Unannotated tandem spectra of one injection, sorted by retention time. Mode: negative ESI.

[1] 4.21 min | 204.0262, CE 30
strong (>30%): 59.015 60.017
medium (5-30%): 61.018

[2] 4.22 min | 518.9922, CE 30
strong (>30%): 500.987 217.002 374.975
medium (5-30%): 59.019

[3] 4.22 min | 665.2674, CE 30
strong (>30%): 249.053 128.036 171.076
medium (5-30%): 61.988 130.087

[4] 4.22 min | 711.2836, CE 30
strong (>30%): 483.263 171.003 483.236 152.993
medium (5-30%): 141.014

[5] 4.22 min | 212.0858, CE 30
strong (>30%): 130.088

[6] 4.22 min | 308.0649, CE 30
strong (>30%): 230.042

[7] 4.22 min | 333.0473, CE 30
strong (>30%): 174.991 272.961 314.973 241.004 130.993 296.962 132.979 59.014
medium (5-30%): 333.043 173.016

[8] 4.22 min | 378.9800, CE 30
strong (>30%): 217.006 220.993 276.972 258.968
medium (5-30%): 258.954 59.015

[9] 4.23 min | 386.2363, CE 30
strong (>30%): 173.099 212.127 131.084 222.016
medium (5-30%): 61.992 194.113

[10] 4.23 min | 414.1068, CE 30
strong (>30%): 272.094 130.091
medium (5-30%): 186.961 324.113 216.999

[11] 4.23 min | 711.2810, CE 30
strong (>30%): 711.283 483.247
medium (5-30%): 482.227 152.995 171.002
weak (<5%): 171.012 307.001

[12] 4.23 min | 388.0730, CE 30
strong (>30%): 282.048 284.987
medium (5-30%): 256.985

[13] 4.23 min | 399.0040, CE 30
strong (>30%): 159.014 272.955 317.004 217.008 299.002 59.015 280.975 201.023
medium (5-30%): 363.071 61.989

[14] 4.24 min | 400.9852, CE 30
strong (>30%): 322.998 217.003 340.980 318.994 296.961 298.971 258.959 59.014
medium (5-30%): 356.988

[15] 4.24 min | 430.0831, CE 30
strong (>30%): 288.087 288.069 216.997 272.104 130.087
medium (5-30%): 212.078 59.013

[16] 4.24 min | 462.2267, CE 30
strong (>30%): 388.198 169.089
medium (5-30%): 426.014 218.103 236.112 319.985 304.016 107.084 59.014
weak (<5%): 95.085

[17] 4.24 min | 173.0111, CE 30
strong (>30%): 136.942 136.934

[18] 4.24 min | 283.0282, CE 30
strong (>30%): 61.989
medium (5-30%): 59.014

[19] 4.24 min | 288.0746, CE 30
strong (>30%): 130.087
medium (5-30%): 140.083
weak (<5%): 98.977

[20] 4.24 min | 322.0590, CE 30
strong (>30%): 304.058 164.072
medium (5-30%): 104.999 226.091

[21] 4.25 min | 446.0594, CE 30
strong (>30%): 288.075 217.005
weak (<5%): 130.094

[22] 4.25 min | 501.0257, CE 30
strong (>30%): 217.006
medium (5-30%): 359.011 201.022 216.989
weak (<5%): 256.067

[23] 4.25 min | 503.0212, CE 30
strong (>30%): 217.009 359.018 203.020

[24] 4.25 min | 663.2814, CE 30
strong (>30%): 663.285
medium (5-30%): 171.005 435.243 152.994
weak (<5%): 435.270

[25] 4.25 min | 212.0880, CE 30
strong (>30%): 130.088
weak (<5%): 59.015

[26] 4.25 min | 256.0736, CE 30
strong (>30%): 126.025
medium (5-30%): 111.004 138.024 141.045 214.057
weak (<5%): 197.041 72.011 196.059 57.973 58.027

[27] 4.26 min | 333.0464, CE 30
strong (>30%): 333.047 174.991 217.005 241.003
medium (5-30%): 96.960 272.968 270.984 208.050 59.014 232.931

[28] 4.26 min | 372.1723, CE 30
strong (>30%): 212.076 152.993 187.071
medium (5-30%): 61.991 130.086

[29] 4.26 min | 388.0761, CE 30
strong (>30%): 212.080 284.974 61.988 256.982 130.088

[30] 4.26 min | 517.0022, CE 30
strong (>30%): 217.003 374.996
weak (<5%): 201.022

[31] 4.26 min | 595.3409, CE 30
strong (>30%): 595.342 412.240
medium (5-30%): 315.190
weak (<5%): 130.087

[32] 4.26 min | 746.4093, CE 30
strong (>30%): 746.409

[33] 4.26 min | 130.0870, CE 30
strong (>30%): 130.085

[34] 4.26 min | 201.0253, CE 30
strong (>30%): 59.014

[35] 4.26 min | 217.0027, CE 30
strong (>30%): 59.014
medium (5-30%): 156.980

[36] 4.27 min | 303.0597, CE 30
strong (>30%): 159.013 146.083 201.035 243.002 59.014

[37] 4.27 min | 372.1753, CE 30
strong (>30%): 212.073 130.051 187.077 130.094 187.062 174.997

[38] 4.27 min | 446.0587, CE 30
strong (>30%): 288.073
medium (5-30%): 217.004

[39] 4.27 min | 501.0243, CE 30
strong (>30%): 359.008 217.002
medium (5-30%): 201.030 288.075

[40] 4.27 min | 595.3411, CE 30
strong (>30%): 595.341
medium (5-30%): 412.258

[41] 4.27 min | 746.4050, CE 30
strong (>30%): 746.412
weak (<5%): 405.271

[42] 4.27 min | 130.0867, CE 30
strong (>30%): 66.034

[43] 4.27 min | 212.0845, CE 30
strong (>30%): 130.086
medium (5-30%): 59.013
weak (<5%): 63.963

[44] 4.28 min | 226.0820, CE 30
strong (>30%): 130.088
medium (5-30%): 61.988

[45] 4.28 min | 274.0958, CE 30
strong (>30%): 130.089
medium (5-30%): 141.063

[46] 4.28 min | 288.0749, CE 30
strong (>30%): 130.088
weak (<5%): 226.040

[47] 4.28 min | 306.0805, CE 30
strong (>30%): 164.071 158.946
medium (5-30%): 138.060 61.988

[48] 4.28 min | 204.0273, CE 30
strong (>30%): 59.016 83.977 61.993

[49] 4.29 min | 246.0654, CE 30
strong (>30%): 130.083 98.976 142.966
medium (5-30%): 120.050

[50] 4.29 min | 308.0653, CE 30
strong (>30%): 230.038 130.085

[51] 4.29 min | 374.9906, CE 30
strong (>30%): 217.003
medium (5-30%): 173.017 59.014 314.960
weak (<5%): 156.984

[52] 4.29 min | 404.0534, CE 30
strong (>30%): 228.058 272.959 59.015

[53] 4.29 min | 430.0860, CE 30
strong (>30%): 288.075
medium (5-30%): 272.093 130.085 368.016 272.120 288.105 217.007 130.096 59.016
weak (<5%): 201.023

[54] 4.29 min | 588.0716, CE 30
strong (>30%): 446.064
medium (5-30%): 130.090

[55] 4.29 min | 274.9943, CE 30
strong (>30%): 98.998

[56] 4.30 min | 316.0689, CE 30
strong (>30%): 156.989 256.238 61.990
medium (5-30%): 59.014

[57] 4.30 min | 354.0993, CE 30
strong (>30%): 272.091 130.090

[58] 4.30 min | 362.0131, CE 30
strong (>30%): 242.064 230.949 212.070 130.085

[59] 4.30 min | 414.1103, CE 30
strong (>30%): 272.095 201.030 130.091
medium (5-30%): 157.071

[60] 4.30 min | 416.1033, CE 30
strong (>30%): 272.102 256.003 274.093

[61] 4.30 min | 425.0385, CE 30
strong (>30%): 201.024 272.100
medium (5-30%): 61.988

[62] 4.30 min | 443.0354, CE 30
strong (>30%): 301.032
medium (5-30%): 301.017 159.021 130.085

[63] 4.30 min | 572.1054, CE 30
strong (>30%): 430.078

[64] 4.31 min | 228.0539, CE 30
strong (>30%): 59.014

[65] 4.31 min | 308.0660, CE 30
strong (>30%): 230.044 130.086
medium (5-30%): 59.017 160.078

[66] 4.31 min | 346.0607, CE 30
strong (>30%): 264.026 59.015 203.019
medium (5-30%): 201.023

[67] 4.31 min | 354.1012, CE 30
strong (>30%): 272.096 130.086
medium (5-30%): 212.069

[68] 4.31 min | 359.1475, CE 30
strong (>30%): 217.001 59.014
medium (5-30%): 201.026 173.012 359.146 157.036 130.090
weak (<5%): 138.017 156.981

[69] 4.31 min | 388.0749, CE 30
strong (>30%): 212.077 284.969 370.069

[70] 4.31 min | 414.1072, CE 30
strong (>30%): 272.094 186.123
medium (5-30%): 201.029 130.085

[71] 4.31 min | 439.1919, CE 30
strong (>30%): 218.102
medium (5-30%): 88.039 146.078

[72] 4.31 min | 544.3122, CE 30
strong (>30%): 544.316
weak (<5%): 130.085

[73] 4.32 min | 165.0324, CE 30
strong (>30%): 79.960

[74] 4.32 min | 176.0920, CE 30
strong (>30%): 59.015

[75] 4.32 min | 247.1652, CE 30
strong (>30%): 130.087

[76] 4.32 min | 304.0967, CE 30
strong (>30%): 130.089 114.021 189.066
medium (5-30%): 99.056 141.068 160.012 147.059 59.016 131.049 112.987

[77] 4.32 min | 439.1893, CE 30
strong (>30%): 218.104

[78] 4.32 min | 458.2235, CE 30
strong (>30%): 428.210
medium (5-30%): 396.222 200.102

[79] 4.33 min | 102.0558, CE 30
strong (>30%): 42.001

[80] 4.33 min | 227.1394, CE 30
strong (>30%): 131.078 130.086 82.063 131.093

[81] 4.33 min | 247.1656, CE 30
strong (>30%): 130.088

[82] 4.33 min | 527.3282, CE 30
strong (>30%): 176.092 59.015
weak (<5%): 175.545

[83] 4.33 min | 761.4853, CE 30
strong (>30%): 176.092
medium (5-30%): 293.171

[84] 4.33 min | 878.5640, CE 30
strong (>30%): 176.092 293.168
medium (5-30%): 527.325 410.249
weak (<5%): 59.015

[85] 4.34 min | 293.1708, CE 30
strong (>30%): 59.014

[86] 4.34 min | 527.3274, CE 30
strong (>30%): 176.092 59.014

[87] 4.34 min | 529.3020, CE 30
strong (>30%): 178.070 60.993
medium (5-30%): 59.014 176.094 485.277 177.094 116.068 178.094 529.297

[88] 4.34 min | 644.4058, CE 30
strong (>30%): 176.091
medium (5-30%): 59.014

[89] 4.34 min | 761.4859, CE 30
strong (>30%): 176.092
medium (5-30%): 293.168
weak (<5%): 59.014

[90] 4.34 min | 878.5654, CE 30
strong (>30%): 176.091 293.168
medium (5-30%): 527.324
weak (<5%): 410.246 59.015

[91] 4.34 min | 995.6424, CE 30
strong (>30%): 527.323 293.169 176.091
medium (5-30%): 644.405 410.247
weak (<5%): 761.496 644.432

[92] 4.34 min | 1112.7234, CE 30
strong (>30%): 527.326 644.404 761.488
medium (5-30%): 293.170 176.094 410.244
weak (<5%): 878.570

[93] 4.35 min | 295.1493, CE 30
strong (>30%): 60.995 59.014
medium (5-30%): 61.020 116.076
weak (<5%): 60.019

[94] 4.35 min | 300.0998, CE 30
strong (>30%): 198.071 58.033

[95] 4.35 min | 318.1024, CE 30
strong (>30%): 59.015 201.022 157.034

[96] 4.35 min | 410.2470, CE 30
strong (>30%): 59.015
medium (5-30%): 176.089 102.054
weak (<5%): 176.098

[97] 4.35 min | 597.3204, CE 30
strong (>30%): 597.315 258.143
medium (5-30%): 482.251
weak (<5%): 240.124 482.289

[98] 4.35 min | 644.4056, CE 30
strong (>30%): 176.092
medium (5-30%): 59.014

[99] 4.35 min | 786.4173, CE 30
strong (>30%): 201.024 318.102

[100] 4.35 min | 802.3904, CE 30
strong (>30%): 217.002
medium (5-30%): 334.081

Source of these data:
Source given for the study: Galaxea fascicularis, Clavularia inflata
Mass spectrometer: ABI Sciex 6600 TripleTOF
Run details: material: whole coral holobiont; time: 72 h; method: HILIC, negative mode; treatment: heat stress (33 °C); chromatography: HILIC; ACQUITY UPLC BEH Amide (100 x 2.1mm,1.7um)
Data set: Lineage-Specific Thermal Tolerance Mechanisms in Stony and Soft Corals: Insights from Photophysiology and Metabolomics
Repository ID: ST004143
